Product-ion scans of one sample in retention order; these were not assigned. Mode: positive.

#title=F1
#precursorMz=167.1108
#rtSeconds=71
m/z (Th)     intensity
141.0219     86
136.9515     76
129.0109     51
121.0993     58
118.9428     105
116.9731     124
113.9887     47
112.9678     84
108.0455     51
102.9684     70
95.0852      68
88.9517      70
85.9652      82
84.9602      999
80.9448      190

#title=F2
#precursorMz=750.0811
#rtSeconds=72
m/z (Th)     intensity
728.9551     54
706.6675     61
705.9804     113
678.7961     68
619.8204     106
615.7765     70
576.9328     70
572.8032     101
569.7832     73
554.7942     56
539.9904     68
538.7975     52
532.9146     75
500.7596     59
482.7092     98
431.1433     120
382.8521     87
130.1581     106
129.0515     999
127.0713     96

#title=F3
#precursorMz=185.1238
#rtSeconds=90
m/z (Th)     intensity
174.9743     74
166.9527     78
163.9362     66
155.9707     72
148.9787     145
141.9496     72
131.9744     188
128.9608     122
128.9365     70
127.0835     89
120.9553     78
118.9417     258
117.9347     83
115.9663     66
114.9685     144
100.9437     74
97.9690      999
90.9505      91
89.9386      50
84.9582      279

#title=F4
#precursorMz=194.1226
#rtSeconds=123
m/z (Th)     intensity
194.1193     121
188.9237     63
172.9577     65
167.0787     43
160.9108     63
151.9404     68
146.0989     88
145.0219     76
141.9569     86
136.9292     58
135.0447     999
123.9646     65
123.1159     86
121.9518     47
118.9423     88
117.0308     74
112.0180     68
111.9660     67
107.0486     434
106.0719     54
97.9658      54
92.9001      45
86.9533      76
84.9601      61

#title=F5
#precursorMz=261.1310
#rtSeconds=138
m/z (Th)     intensity
261.1307     999
259.1163     135
253.1655     56
203.0308     31
195.9606     53
191.9405     41
184.0384     44
175.9020     78
175.0801     55
172.8671     50
172.0398     44
158.0733     53
131.0006     51
120.0790     55
117.0343     40
115.0102     51
102.9730     49

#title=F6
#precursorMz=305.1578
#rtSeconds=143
m/z (Th)     intensity
305.1595     999
288.9077     127
263.9082     108
247.0504     48
243.9030     101
236.0023     67
220.0952     58
209.1060     110
203.0214     83
195.8691     76
185.0873     74
184.1158     108
180.8899     154
166.0463     110
165.0120     108
163.0055     104
161.0595     90
154.9982     101
151.0505     94
145.9421     71
140.9498     64
137.0589     120
129.0957     115
110.0259     152
88.0406      157
82.0684      94

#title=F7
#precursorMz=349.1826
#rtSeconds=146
m/z (Th)     intensity
349.1808     999
337.8893     34
335.9561     36
307.0138     65
304.9460     55
295.0393     57
294.9911     75
268.0305     60
243.7850     78
240.9041     55
218.9621     57
197.0546     63
186.9249     42
183.0335     83
159.9683     66
158.9926     58
155.0383     55
150.9791     57
132.9853     58
116.9153     50
111.8424     178

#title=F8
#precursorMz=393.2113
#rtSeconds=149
m/z (Th)     intensity
393.2117     999
351.2116     58
332.9627     87
331.9286     94
315.8512     40
315.3706     87
315.0576     75
314.1463     37
307.0970     57
293.0999     60
285.0817     48
283.1257     50
279.9053     89
223.0039     70
222.9758     48
207.0631     104
202.8524     60
175.1164     62
167.0348     84
162.9688     53
149.9012     48
136.9357     60
133.0850     57
130.1016     53
117.9636     68
85.0875      75
83.0842      58

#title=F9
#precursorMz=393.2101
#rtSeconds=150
m/z (Th)     intensity
393.2106     999
362.9185     97
359.2491     64
347.1855     82
341.1147     109
327.9860     59
320.8296     50
320.3800     59
318.0550     114
305.1500     94
300.9918     69
300.9000     134
299.0486     79
281.0532     84
251.1219     112
251.0662     102
240.9703     104
228.9037     126
211.0234     99
206.9427     77
205.9828     176
190.9564     104
149.1339     114
101.9495     82
82.9816      104

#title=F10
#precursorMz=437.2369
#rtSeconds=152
m/z (Th)     intensity
437.2393     999
416.0144     99
405.1724     84
357.8036     43
346.8614     95
340.9049     69
318.9630     99
284.8093     58
279.0396     64
225.1078     118
219.0186     58
212.1398     67
196.9858     114
186.8908     73
171.0804     103
157.1016     114
136.0757     105
129.1028     99
84.0404      90

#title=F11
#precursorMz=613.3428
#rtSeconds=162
m/z (Th)     intensity
613.3398     999
533.9722     99
519.9439     87
510.5212     65
504.2574     59
499.7383     97
490.8171     79
478.9816     75
476.2165     63
472.8692     59
464.9307     59
455.2909     61
450.1111     77
419.1259     61
417.7755     73
416.8995     95
405.9859     63
385.0453     89
373.9689     95
348.1017     69
339.0066     69
324.1448     97
323.3742     83
307.1926     87
260.9477     79
249.1046     51
241.0321     101
215.0718     136
211.8617     69
210.1700     51
200.1381     53
187.0826     59
155.0732     95
147.0069     73
144.9884     65
132.9870     89

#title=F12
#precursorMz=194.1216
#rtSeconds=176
m/z (Th)     intensity
191.0183     67
150.0908     45
135.0434     999
134.9527     49
133.8444     44
131.9284     45
107.0490     416
86.0570      56
82.9318      56

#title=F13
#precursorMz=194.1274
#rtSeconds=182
m/z (Th)     intensity
169.0181     68
165.1421     45
164.9829     77
140.9502     81
137.0553     83
136.0497     66
135.0427     589
134.9391     64
128.9883     74
123.9637     55
120.9234     68
116.9453     60
107.0495     999
98.0598      59
92.8999      57

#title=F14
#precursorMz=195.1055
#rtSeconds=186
m/z (Th)     intensity
177.1017     69
175.9843     87
153.1070     51
136.0506     295
135.0446     958
131.9190     90
123.1181     90
121.9889     116
112.0770     87
107.0503     999
91.0534      90

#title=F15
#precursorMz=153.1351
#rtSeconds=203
m/z (Th)     intensity
153.1376     999
140.9501     90
133.9538     60
118.9218     52
114.0932     82
111.0903     76
110.0587     66
109.0866     74
108.0481     64
107.0837     94
91.0573      108
91.0414      66
90.0148      132
84.0693      84
83.0600      70
80.0241      76

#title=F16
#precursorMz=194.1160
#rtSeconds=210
m/z (Th)     intensity
194.1199     120
191.0245     99
188.9234     191
165.9905     83
154.9417     61
148.1113     67
145.0279     75
142.0280     112
139.0078     65
136.0509     164
135.0454     999
134.8825     97
128.0482     136
122.0160     106
119.9652     100
107.0492     978
98.9757      71
90.9025      69
79.0402      75
77.0372      83

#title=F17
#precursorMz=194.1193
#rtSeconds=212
m/z (Th)     intensity
180.9938     56
154.9434     66
136.0424     44
135.0438     999
134.9547     62
132.0559     71
109.9239     64
107.0514     500
97.0106      75
81.0703      135
76.9274      62

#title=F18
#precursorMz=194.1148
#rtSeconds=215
m/z (Th)     intensity
175.9231     53
171.0465     206
153.0399     114
146.0973     41
144.0314     75
143.0005     50
142.0638     58
140.1100     53
136.0476     87
135.0441     856
118.0014     75
117.0014     103
116.9315     66
107.0490     999
106.0711     59
92.0578      34
78.0460      80

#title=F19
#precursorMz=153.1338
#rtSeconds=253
m/z (Th)     intensity
137.1103     999
111.0883     788
99.0872      653
82.0654      999
80.0239      442

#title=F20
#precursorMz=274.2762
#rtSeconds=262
m/z (Th)     intensity
268.9547     527
256.2608     999
242.2437     582
228.9627     615
214.9182     417
176.1068     461
174.9669     724
158.9249     824
157.0167     538
155.0022     373
136.0038     505
102.0897     834
99.9908      461
98.9729      483
97.9933      483
88.0736      384
81.0675      395

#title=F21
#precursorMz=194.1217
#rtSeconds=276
m/z (Th)     intensity
194.1218     103
188.9705     70
186.9359     49
178.9223     54
172.9541     58
168.9795     66
150.0529     30
149.0486     103
149.0151     73
148.9689     60
147.0672     57
136.9357     73
136.0476     51
135.0439     999
134.9006     51
133.9437     79
131.0528     69
118.9457     49
110.0735     88
108.0504     82
107.0487     505
99.0672      63
97.0662      63
92.8994      31
91.0127      58
85.9439      63
83.9428      46
77.0380      54

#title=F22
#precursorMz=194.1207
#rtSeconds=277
m/z (Th)     intensity
194.1185     79
172.9514     68
136.0486     187
135.0430     999
117.9366     77
109.0494     59
107.0490     853
105.0433     81
85.0627      54
83.9308      77

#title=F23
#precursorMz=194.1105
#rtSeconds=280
m/z (Th)     intensity
158.9680     48
150.0906     60
147.0327     80
137.0934     69
135.0432     999
131.9193     80
129.0225     69
118.9441     51
107.0490     898
99.9906      80
98.9736      69
95.0829      94
94.0743      60
84.9603      145
84.9354      53
82.9370      121

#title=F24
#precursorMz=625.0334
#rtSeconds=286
m/z (Th)     intensity
623.0305     185
622.0279     999
558.0175     41
541.0089     28
540.0070     127
477.9902     47
475.9912     42
455.9895     26
415.9732     27
393.9707     35

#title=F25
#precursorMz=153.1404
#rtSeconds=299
m/z (Th)     intensity
153.1384     999
131.9924     70
128.9892     53
111.0920     146
96.0815      137
82.0161      61

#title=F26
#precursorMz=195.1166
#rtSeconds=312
m/z (Th)     intensity
190.9633     53
185.9564     66
153.1465     52
153.0023     54
152.0686     61
151.0621     147
150.0523     48
147.9589     53
136.0473     54
135.0466     533
125.0340     37
124.9905     33
108.0518     50
107.0493     999
105.0704     41
105.0463     52
103.0047     36
102.9520     78
91.0521      48
84.9362      66

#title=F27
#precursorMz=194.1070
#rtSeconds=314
m/z (Th)     intensity
189.0572     78
157.0554     47
154.0738     67
151.0619     88
149.0514     93
146.0861     106
137.0980     83
136.0446     137
135.0437     999
133.0642     139
108.0548     114
107.1454     36
107.0791     54
107.0502     431
98.0628      65
95.0494      77
93.0712      96
90.9749      47

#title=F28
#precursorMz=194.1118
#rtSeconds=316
m/z (Th)     intensity
184.9264     101
180.8952     54
175.9444     54
160.9242     58
160.0749     88
150.0946     97
136.0479     146
135.0435     999
134.9727     56
122.9666     107
120.0170     118
118.9551     84
108.0544     69
107.0495     546

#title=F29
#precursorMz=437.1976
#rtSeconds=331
m/z (Th)     intensity
437.1951     999
381.1203     71
377.2451     94
376.9015     66
375.2064     52
363.1778     87
330.1994     94
315.1477     75
312.8942     75
304.9137     99
278.8333     108
274.8947     61
260.9260     113
244.9537     87
244.1357     106
243.0112     82
233.9333     108
222.9717     78
219.9546     101
168.9391     87

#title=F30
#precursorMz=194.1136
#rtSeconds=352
m/z (Th)     intensity
194.1171     115
168.9990     37
151.1207     54
136.9567     80
135.0779     39
135.0439     999
131.9502     57
123.0366     49
121.0883     66
108.0517     47
107.0506     454
84.9378      61

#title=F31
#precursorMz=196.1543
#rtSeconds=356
m/z (Th)     intensity
167.0743     101
137.0679     74
135.0446     999
131.9514     58
125.0802     87
108.0507     96
107.0790     56
107.0512     423
98.0601      105
94.0749      67
91.0521      78
78.0476      87

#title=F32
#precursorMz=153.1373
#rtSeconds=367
m/z (Th)     intensity
153.1376     999
125.1115     120
116.9705     65
113.9406     109
111.0948     75
109.9424     76
98.0867      138
96.0796      50
83.0624      57

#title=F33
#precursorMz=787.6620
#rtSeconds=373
m/z (Th)     intensity
785.2357     96
760.9572     66
697.7936     88
695.6592     73
660.8407     69
633.1079     71
608.8533     77
601.5194     64
582.9995     71
579.5128     66
578.5325     86
577.0223     77
545.1606     84
497.1780     103
458.9180     69
422.8516     79
392.9089     77
385.8817     77
377.2437     66
369.8951     86
288.9290     99
273.0698     96
271.9824     64
270.8922     71
258.9056     90
242.9368     103
232.9128     90
226.9543     75
220.0094     81
216.9411     77
200.9530     66
184.1626     77
184.0745     999
164.9192     88
158.9628     90
86.0891      84

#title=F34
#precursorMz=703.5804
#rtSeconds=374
m/z (Th)     intensity
703.5783     52
690.7897     34
689.6505     43
685.1378     39
643.2282     60
630.8734     43
617.8434     37
572.8415     31
480.7789     32
438.2104     32
422.3020     40
408.0456     32
329.0451     48
326.8883     36
310.9073     32
301.2057     55
294.8637     34
288.9192     37
238.9470     43
237.1122     30
226.9548     61
226.8942     36
213.0571     32
186.0783     35
185.0718     35
184.0728     999
158.9630     110
140.0654     30
128.9539     83
124.9944     32
121.0847     43
120.9848     43
104.1073     31
90.9651      47
86.0972      36
83.0607      112

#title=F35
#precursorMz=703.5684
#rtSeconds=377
m/z (Th)     intensity
665.0236     33
645.0184     40
644.0068     32
603.5110     33
566.9907     26
463.9742     27
436.8319     37
419.2632     58
400.8465     42
394.8917     34
391.3074     33
384.8052     35
377.2514     53
368.8871     40
350.9402     58
325.1371     29
322.9425     39
308.9512     44
294.1209     40
293.8744     62
287.1618     32
250.8837     33
248.1806     47
242.9344     56
232.9074     47
227.9485     24
226.9528     40
218.9332     34
199.0647     64
198.9527     47
190.9205     33
185.0749     170
184.0739     999
158.9615     34
125.0005     187
86.0962      58

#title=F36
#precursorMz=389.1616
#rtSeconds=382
m/z (Th)     intensity
324.0771     134
323.0779     199
323.0177     96
318.2210     92
307.0460     114
305.0609     165
296.3285     85
293.1513     127
288.0574     130
287.0554     270
287.0139     87
277.1446     47
276.9885     51
269.0461     83
249.0374     103
248.0404     101
247.0470     999
231.0089     63
230.0347     83
229.0356     490
227.0136     83
212.0223     134
211.0241     532
184.8917     185
184.0762     96
171.0118     101
167.9941     107
139.0716     107
120.9772     127
91.0559      286
84.0565      112

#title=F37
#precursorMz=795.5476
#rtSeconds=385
m/z (Th)     intensity
795.5455     999
793.5431     54
764.4675     58
729.0964     67
697.4974     60
682.8528     99
681.5079     52
676.7864     76
655.5515     72
625.2068     54
605.9240     61
605.5527     78
583.0004     63
574.9974     54
529.2184     58
524.9944     60
509.0624     49
505.2180     65
487.1014     54
437.1993     108
400.9023     69
356.9093     76
324.8733     72
317.1782     54
311.0999     72
310.9292     69
302.9078     87
302.7975     70
300.8991     54
277.2162     88
252.8756     60
204.0883     157
184.0705     258
162.9401     56
125.0017     58
90.9754      52

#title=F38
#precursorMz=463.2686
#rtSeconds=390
m/z (Th)     intensity
463.2729     999
461.3340     73
461.2506     41
438.2643     56
399.2172     39
375.2866     41
359.2112     51
349.1619     54
340.1783     129
337.0724     49
333.1418     47
304.7893     73
257.0994     122
251.1249     90
228.1520     78
184.8937     66
171.0674     127
134.0175     66

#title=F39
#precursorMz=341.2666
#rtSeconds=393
m/z (Th)     intensity
341.2682     999
338.3485     53
282.2727     37
218.1572     45
185.0945     40
184.8905     60
184.0728     178
178.9864     60
148.0879     87
128.1126     92

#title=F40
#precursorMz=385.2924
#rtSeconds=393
m/z (Th)     intensity
385.2928     999
317.2086     17
299.0585     144
296.3327     23
288.1396     28
285.0184     31
283.0255     23
281.0507     106
266.9959     39
265.0186     37
247.1232     28
243.0515     44
241.0696     33
230.9839     29
229.2370     14
227.0243     60
226.0536     45
225.0434     641
223.0635     197
210.9867     29
209.0084     22
207.0647     48
207.0292     53
206.7938     18
184.0749     27
171.1152     20
169.0320     52
167.0532     103
159.0032     25
151.0274     39
149.1325     24
149.0429     126
137.1346     23
133.1044     25
90.9758      33
75.0285      28

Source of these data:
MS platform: maXis
Study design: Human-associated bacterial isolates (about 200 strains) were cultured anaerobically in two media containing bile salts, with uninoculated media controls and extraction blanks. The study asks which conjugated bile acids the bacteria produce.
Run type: blank
Method: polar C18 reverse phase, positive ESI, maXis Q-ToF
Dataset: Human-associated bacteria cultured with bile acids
